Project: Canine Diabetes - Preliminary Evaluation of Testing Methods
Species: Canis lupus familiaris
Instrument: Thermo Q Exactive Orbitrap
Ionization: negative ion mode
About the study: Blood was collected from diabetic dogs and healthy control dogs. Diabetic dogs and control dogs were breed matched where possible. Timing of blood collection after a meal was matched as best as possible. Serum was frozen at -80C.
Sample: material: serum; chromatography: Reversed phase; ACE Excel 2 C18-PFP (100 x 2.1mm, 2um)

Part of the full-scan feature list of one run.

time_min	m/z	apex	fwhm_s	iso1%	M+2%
9.09	385.1502	5.9e4	4	-	-
9.09	213.0746	4.2e4	6	-	-
9.09	94.9248	4.2e4	87	-	-
9.11	129.9758	1.1e5	48	-	-
9.12	253.0176	3.4e5	5	11	4
9.12	241.1082	1.0e5	4	-	-
9.12	388.1696	8.2e4	4	-	-
9.12	186.1135	7.0e4	5	-	-
9.12	455.1536	3.7e4	4	-	-
9.14	249.0800	9.5e4	5	-	-
9.14	149.0244	5.8e4	18	-	-
9.14	174.0560	4.4e4	5	-	-
9.14	463.2550	3.4e4	7	-	-
9.14	305.1606	3.2e4	3	-	-
9.15	212.0023	4.0e5	5	9	5
9.15	181.0540	2.7e5	4	8	-
9.15	334.1330	1.7e5	7	11	7
9.15	188.0352	4.8e4	4	-	-
9.17	232.0226	4.0e5	4	-	-
9.17	120.0455	2.2e5	4	-	-
9.17	249.0128	1.7e5	4	-	-
9.17	180.0665	7.8e4	4	-	-
9.17	401.1429	6.0e4	4	-	-
9.17	223.9910	4.4e4	4	-	-
9.17	331.0858	3.2e4	5	-	-
9.18	221.9938	1.4e5	4	-	-
9.18	300.0100	9.2e4	4	-	-
9.18	136.0404	6.9e4	4	-	-
9.18	455.1537	5.4e4	3	-	-
9.20	313.0809	3.2e5	3	-	-
9.20	291.0907	2.4e5	4	13	-
9.20	514.2843	2.2e5	6	28	8
9.20	319.1298	1.4e5	3	-	-
9.20	303.0518	6.2e4	3	-	-
9.20	658.3270	5.9e4	3	-	-
9.20	252.1364	3.7e4	3	-	-
9.20	231.1238	3.4e4	4	-	-
9.21	308.0210	2.9e5	4	12	-
9.21	243.1237	2.3e5	3	14	-
9.21	297.9921	6.8e4	4	-	-
9.21	234.9740	5.7e4	8	-	-
9.21	369.9911	4.2e4	5	-	-
9.22	271.0500	1.7e5	3	-	-
9.22	347.1245	1.0e5	3	-	-
9.22	277.0670	8.7e4	3	-	-
9.22	339.0369	4.2e4	3	-	-
9.22	125.0972	4.1e4	3	-	-
9.24	334.0244	9.9e4	3	-	-
9.24	262.0255	9.2e4	3	-	-
9.24	340.0412	6.3e4	3	-	-
9.24	512.2687	5.7e4	4	38	-
9.25	159.1026	8.0e4	15	-	-
9.25	186.1134	7.1e4	4	-	-
9.25	344.6544	5.8e4	8	14	-
9.25	273.1708	4.8e4	6	-	-
9.27	370.1696	3.1e4	4	-	-
9.28	343.1397	8.2e4	4	-	-
9.28	213.0745	7.4e4	5	-	-
9.28	144.0666	3.3e4	8	-	-
9.28	160.9762	3.0e4	173	-	-
9.30	93.0075	8.1e4	651	-	-
9.30	210.9452	7.0e4	5	-	-
9.30	179.0349	3.5e4	4	-	-
9.31	660.3421	2.2e5	3	39	-
9.31	357.1012	8.7e4	4	20	-
9.31	126.9952	8.1e4	5	-	-
9.31	274.9397	5.8e4	5	-	-
9.31	193.0351	4.0e4	4	-	-
9.33	259.1186	6.8e4	4	-	-
9.33	225.0767	3.9e4	3	-	-
9.33	445.2078	3.8e4	3	-	-
9.34	279.0331	6.2e4	5	-	-
9.34	336.1487	4.4e4	3	-	-
9.34	200.1292	3.6e4	3	-	-
9.36	79.9564	1.2e5	3	-	-
9.36	243.1236	1.1e5	4	-	-
9.36	286.0730	8.1e4	3	-	-
9.36	176.9604	6.2e4	89	-	-
9.36	226.0181	5.4e4	5	-	-
9.36	143.0714	3.6e4	22	-	-
9.37	297.0048	2.0e5	6	13	-
9.37	256.9657	1.2e5	5	9	35
9.37	358.9753	6.4e4	4	-	-
9.37	149.0601	5.9e4	6	-	-
9.37	451.0141	5.2e4	4	-	-
9.37	396.9520	4.4e4	5	-	-
9.37	286.9764	4.1e4	6	-	-
9.37	364.9917	3.6e4	5	-	-
9.37	345.2283	3.5e4	3	-	-
9.37	90.9800	3.0e4	33	-	-
9.38	328.9648	1.9e5	5	12	6
9.38	334.9817	1.3e5	5	-	-
9.38	411.0729	1.0e5	4	21	-
9.38	200.0926	9.9e4	4	-	-
9.38	217.0175	7.1e4	10	-	-
9.38	421.0033	6.6e4	4	-	-
9.38	176.9521	3.6e4	141	-	-
9.40	158.9786	1.7e5	142	-	-
9.40	283.9848	8.1e4	7	-	-
9.40	185.1181	5.3e4	3	-	-
9.40	215.0392	4.3e4	4	-	-
9.40	179.0714	4.1e4	5	-	-
9.40	348.1488	4.0e4	3	-	-
9.40	263.1290	3.1e4	2	-	-
9.41	175.9594	1.6e5	142	-	-
9.41	178.9490	1.1e5	141	-	-
9.41	178.0507	4.9e4	3	-	-
9.41	582.2713	4.4e4	4	-	-
9.42	510.2527	3.0e5	4	29	-
9.42	215.0926	3.5e4	4	-	-
9.44	343.0855	7.3e4	4	17	-
9.44	193.0354	7.0e4	4	-	-
9.44	197.0820	7.0e4	4	-	-
9.44	173.0818	5.3e4	4	-	-
9.44	153.0920	4.2e4	4	-	-
9.45	151.0401	8.5e4	4	-	-
9.47	228.9941	1.3e5	4	-	-
9.47	231.0330	8.8e4	5	8	-
9.47	185.0819	8.4e4	3	-	-
9.47	169.0870	5.6e4	6	-	-
9.48	343.2124	2.3e5	6	20	-
9.48	273.0074	1.3e5	5	11	-
9.48	273.1707	3.1e4	3	-	-
9.50	227.0925	1.8e5	4	-	-
9.50	191.0748	9.7e4	5	-	-
9.50	257.1030	4.5e4	4	-	-
9.50	90.9801	3.0e4	49	-	-
9.51	385.1619	2.4e5	4	19	-
9.51	92.0250	1.0e5	27	-	-
9.51	230.0855	7.5e4	4	-	-
9.51	417.1580	6.2e4	4	23	-
9.51	271.1551	4.5e4	4	-	-
9.51	167.0714	3.5e4	4	-	-
9.53	676.3371	1.0e5	4	35	-
9.53	363.0180	6.7e4	5	20	-
9.53	266.9234	5.1e4	5	-	-
9.53	269.0105	3.8e4	5	-	-
9.54	245.0123	1.9e5	5	11	-
9.54	403.0104	4.7e4	4	-	-
9.54	195.0699	3.3e4	4	-	-
9.54	255.0652	3.3e4	4	-	-
9.56	221.0278	1.7e5	5	11	-
9.56	245.1393	8.1e4	3	-	-
9.57	221.0795	1.5e5	3	-	-
9.57	252.8997	1.3e5	6	-	-
9.57	243.1236	1.2e5	4	-	-
9.57	250.9018	1.2e5	5	-	-
9.57	212.0928	7.7e4	3	-	-
9.57	197.0818	6.7e4	4	-	-
9.57	249.9848	5.7e4	5	-	-
9.57	512.2687	3.7e4	6	33	-
9.57	153.0920	3.6e4	3	-	-
9.59	109.0407	2.3e5	4	-	-
9.59	122.0362	1.5e5	4	-	-
9.59	107.0362	1.3e5	4	-	-
9.59	136.0517	1.2e5	4	-	-
9.59	110.0359	9.3e4	8	-	-
9.59	145.0517	9.1e4	4	-	-
9.59	125.0356	8.5e4	7	-	-
9.59	157.0870	8.5e4	4	-	-
9.59	163.0626	7.9e4	4	-	-
9.59	124.0517	7.9e4	4	-	-
9.59	107.0250	7.6e4	4	-	-
9.59	152.0467	7.5e4	4	-	-
9.59	130.0411	7.4e4	4	-	-
9.59	134.0361	7.2e4	4	-	-
9.59	148.0517	6.9e4	4	-	-
9.59	113.0355	6.7e4	8	-	-
9.59	108.0202	6.0e4	4	-	-
9.59	140.0465	5.6e4	4	-	-
9.59	121.0520	4.9e4	4	-	-
9.59	127.0513	4.7e4	4	-	-
9.59	118.0411	4.2e4	4	-	-
9.59	514.2853	4.1e4	4	-	-
9.59	121.0408	3.9e4	4	-	-
9.59	441.1766	3.9e4	4	-	-
9.59	126.0309	3.9e4	4	-	-
9.59	132.0568	3.6e4	7	-	-
9.59	175.0622	3.6e4	5	-	-
9.59	149.0469	3.5e4	4	-	-
9.59	200.9652	3.5e4	10	-	-
9.59	123.0564	3.4e4	5	-	-
9.59	164.0467	3.3e4	4	-	-
9.59	150.0673	3.0e4	4	-	-
9.60	357.1012	5.5e4	5	-	-
9.60	387.1664	4.4e4	4	-	-
9.62	403.1621	1.2e5	4	21	-
9.62	233.1294	4.9e4	5	-	-
9.62	320.8863	4.7e4	115	-	-
9.62	393.1955	3.5e4	4	-	-
9.63	249.0321	3.8e5	7	15	-
9.63	227.0020	1.1e5	5	9	-
9.63	275.0959	1.0e5	5	14	-
9.63	343.2125	1.0e5	4	-	-
9.63	273.1345	3.7e4	4	-	-
9.65	248.9604	1.6e5	89	-	-
9.66	179.0713	1.2e5	4	-	-
9.66	197.9632	7.6e4	34	-	-
9.66	146.9661	7.2e4	24	-	-
9.66	418.1921	5.4e4	4	56	-
9.66	121.9442	3.5e4	34	-	-
9.66	300.9021	3.4e4	102	-	-
9.67	213.1132	3.1e4	6	-	-
9.69	159.1027	3.5e5	4	8	-
9.69	167.1295	1.6e5	4	-	-
9.69	237.1132	1.2e5	4	-	-
9.69	227.0907	4.3e4	4	-	-
9.70	335.6493	4.3e4	9	48	-
9.70	229.1444	3.7e4	4	-	-
9.72	92.0250	1.3e5	13	-	-
9.73	270.1169	2.5e5	3	17	-
9.73	313.0364	1.9e5	5	14	-
9.73	273.0439	1.4e5	4	13	-
9.73	189.1132	8.1e4	17	-	-
9.73	257.1394	5.2e4	4	-	-
9.73	303.0075	3.4e4	6	-	-
9.75	393.1950	6.4e4	4	-	-
9.75	273.1709	3.3e4	4	-	-
9.75	244.0411	3.2e4	4	-	-
9.76	319.1219	5.3e4	4	-	-
9.76	316.9477	4.9e4	87	-	-
9.76	156.9755	3.7e4	6	-	-
9.78	88.0036	1.0e5	86	-	-
9.78	498.2895	6.1e4	4	35	-
9.78	246.9738	5.1e4	5	-	-
9.79	273.1346	3.9e4	4	-	-
9.81	387.1661	6.5e4	3	-	-
9.81	245.1394	4.8e4	3	-	-
9.81	127.0765	3.3e4	9	-	-
9.82	253.0980	1.3e5	4	-	-
9.82	343.0856	9.0e4	5	17	-
9.82	350.6726	3.6e4	11	61	-
9.84	435.2599	1.4e5	4	22	-
9.84	303.1449	5.3e4	4	-	-
9.84	418.1919	3.1e4	4	-	-
9.85	223.0955	1.4e5	4	-	-
9.85	285.0654	3.6e4	4	-	-
9.87	307.0315	1.2e5	4	16	-
9.87	247.0103	1.0e5	5	-	-
9.88	397.1786	2.1e5	3	-	-
9.88	214.1448	2.1e5	3	-	-
9.88	215.0387	1.6e5	5	9	-
9.88	343.2125	1.4e5	6	-	-
9.88	475.1945	9.1e4	3	-	-
9.88	258.9737	5.0e4	6	-	-
9.88	234.0771	5.0e4	3	-	-
9.90	211.0976	1.3e5	3	-	-
9.90	297.0492	1.0e5	3	-	-
9.90	405.1765	8.0e4	3	-	-
9.90	140.0466	4.4e4	7	-	-
9.90	281.0102	3.4e4	5	-	-
9.91	336.6570	1.2e5	10	34	-
9.91	183.0663	8.9e4	4	12	-
9.91	151.0401	7.0e4	4	-	-
9.91	275.0569	5.8e4	6	-	-
9.91	417.1840	5.7e4	4	-	-
9.93	298.8880	2.3e5	6	7	4
9.93	321.0437	2.1e5	5	18	-
9.93	512.2685	1.1e5	4	-	-
9.93	674.3216	5.3e4	11	43	-
9.94	213.1132	3.9e5	3	-	-
9.96	209.0368	3.6e5	6	-	-
9.96	226.0271	2.2e5	6	-	-
9.96	199.0081	1.7e5	4	-	-
9.97	178.0510	3.9e5	3	-	-
9.97	347.1247	3.2e5	3	-	-
9.97	277.0242	1.7e5	3	-	-
9.97	134.0611	1.3e5	4	-	-
9.97	582.2716	9.8e4	3	-	-
9.97	241.1080	9.2e4	4	-	-
9.97	199.0975	8.4e4	5	-	-
9.97	301.0621	7.9e4	5	-	-
9.97	97.0590	5.7e4	4	-	-
9.98	239.0905	1.3e5	4	-	-
9.98	93.0342	6.4e4	3	-	-
9.98	262.0177	5.5e4	5	-	-
9.98	205.0118	5.5e4	4	-	-
9.98	660.3416	5.0e4	3	-	-
9.98	225.0221	3.9e4	8	-	-
10.00	164.8362	2.1e5	4	-	-
10.00	255.1602	2.0e5	3	-	-
10.00	309.0074	6.6e4	6	-	-
10.00	406.0658	5.1e4	4	-	-
10.00	155.0714	4.6e4	6	-	-
10.00	144.9919	4.3e4	23	-	-
10.00	158.8466	4.2e4	3	-	-
10.00	162.0319	3.9e4	3	-	-
10.01	326.1248	3.7e5	3	-	-
10.01	416.0938	3.7e5	4	16	-
10.01	107.0496	3.3e5	3	-	-
10.01	378.0953	2.8e5	3	-	-
10.01	228.1603	2.4e5	3	-	-
10.01	107.0361	2.4e5	40	-	-
10.01	365.0961	1.9e5	3	-	-
10.01	239.0018	1.7e5	5	6	-
10.01	222.1133	1.7e5	3	-	-
10.01	145.0519	1.7e5	13	-	-
10.01	426.0486	1.4e5	3	-	-
10.01	376.1069	1.4e5	3	-	-
10.01	478.0644	1.3e5	4	-	-
10.01	131.0362	1.1e5	69	-	-
10.01	152.0466	1.0e5	11	-	-
10.01	193.0902	9.9e4	6	-	-
10.01	195.0697	9.3e4	4	10	-
10.01	400.0775	6.8e4	3	-	-
10.01	108.0202	6.8e4	62	-	-
10.01	121.0520	6.5e4	18	-	-
10.01	159.0673	5.6e4	11	-	-
10.01	193.0733	5.6e4	4	-	-
10.01	157.0518	5.3e4	14	-	-
10.01	150.0310	5.0e4	7	-	-
10.01	170.8332	4.5e4	3	-	-
10.03	173.1182	4.1e5	4	8	-
10.03	351.0180	4.1e5	4	17	-
10.03	109.0407	3.0e5	70	-	-
10.03	122.0361	1.8e5	37	-	-
10.03	148.0516	1.2e5	13	-	-
10.03	136.0517	1.2e5	63	-	-
10.03	110.0359	1.2e5	92	-	-
10.03	130.0411	1.0e5	78	-	-
10.03	125.0357	1.0e5	36	-	-
10.03	124.0517	9.7e4	70	-	-
10.03	134.0361	9.6e4	83	-	-
10.03	111.0200	9.1e4	44	-	-
10.03	107.0250	8.8e4	35	-	-
10.03	113.0355	7.7e4	45	-	-
10.03	149.0468	7.5e4	8	-	-
10.03	241.0173	7.4e4	6	-	-
10.03	126.0309	6.1e4	27	-	-
10.03	118.0411	5.7e4	21	-	-
10.03	175.0623	5.6e4	13	-	-
10.03	123.0202	5.6e4	20	-	-
10.03	141.0308	5.4e4	23	-	-
10.03	123.0565	5.0e4	58	-	-
10.03	132.0568	4.9e4	91	-	-
10.03	137.0357	4.7e4	51	-	-
10.03	117.0198	4.5e4	74	-	-
10.03	133.0520	4.3e4	63	-	-
10.03	232.9674	3.7e4	5	-	-
10.03	177.0780	3.7e4	10	-	-
10.03	347.1528	3.7e4	5	-	-
10.03	200.9653	3.7e4	20	-	-
10.03	150.0673	3.6e4	65	-	-
10.03	484.0820	3.5e4	4	-	-
10.03	138.0673	3.2e4	34	-	-
10.03	191.0575	3.2e4	21	-	-
10.03	202.0737	3.2e4	13	-	-
10.04	152.0717	1.4e5	3	-	-
10.04	243.0330	1.2e5	6	-	-
10.04	269.1394	1.0e5	5	-	-
10.04	211.0973	6.0e4	5	-	-
10.04	387.1182	4.8e4	3	-	-
10.04	127.0514	4.5e4	52	-	-
10.04	498.2897	4.2e4	6	-	-
10.04	84.0086	3.9e4	58	-	-
10.05	347.2438	2.0e5	4	-	-
10.05	232.1011	9.9e4	3	-	-
10.05	260.1137	8.8e4	2	-	-
10.05	186.0407	7.1e4	2	-	-
10.05	229.1443	5.8e4	3	-	-
10.07	253.0175	1.2e5	7	15	-
10.07	98.0245	7.3e4	107	-	-
10.07	511.1724	5.4e4	3	-	-
10.07	95.0248	4.7e4	59	-	-
10.07	91.0296	3.2e4	17	-	-
10.08	178.0509	2.1e5	3	-	-
10.08	357.1014	2.1e5	6	19	-
10.08	120.0568	7.8e4	86	-	-
10.08	253.1082	3.6e4	5	-	-
10.10	261.9848	8.9e4	6	-	-
10.11	355.1399	1.2e5	3	-	-
10.11	211.1340	1.2e5	3	-	-
10.11	303.1270	4.6e4	6	-	-
10.11	257.1396	4.1e4	4	-	-
10.12	88.9877	4.1e5	34	-	-
10.12	209.1183	6.7e4	3	-	-
10.12	309.1014	6.5e4	6	14	-
10.14	164.9272	4.1e5	52	-	-
10.14	143.0353	9.2e4	4	-	-
10.14	186.0408	6.9e4	3	-	-
10.14	293.1159	5.5e4	4	-	-
10.14	485.1775	4.4e4	3	-	-
10.15	391.1897	5.7e4	4	-	-
10.17	166.9243	1.4e5	52	-	-
10.17	276.1273	8.5e4	5	14	-
10.17	419.2286	4.1e4	4	-	-
10.17	494.2581	3.6e4	4	-	-
10.18	163.1128	9.6e4	4	-	-
10.18	231.1000	7.9e4	4	-	-
10.18	273.0881	4.6e4	4	-	-
10.18	349.0022	3.8e4	5	-	-
10.20	310.9310	1.0e5	50	-	-
10.20	239.0019	6.6e4	6	-	-
10.20	215.0392	5.5e4	11	-	-
10.20	533.1302	4.6e4	3	-	-
10.20	405.2492	4.0e4	3	-	-
10.20	300.9020	3.3e4	49	-	-
10.21	232.9146	7.5e4	50	-	-
10.21	223.0975	5.0e4	4	-	-
10.21	238.9316	4.1e4	81	-	-
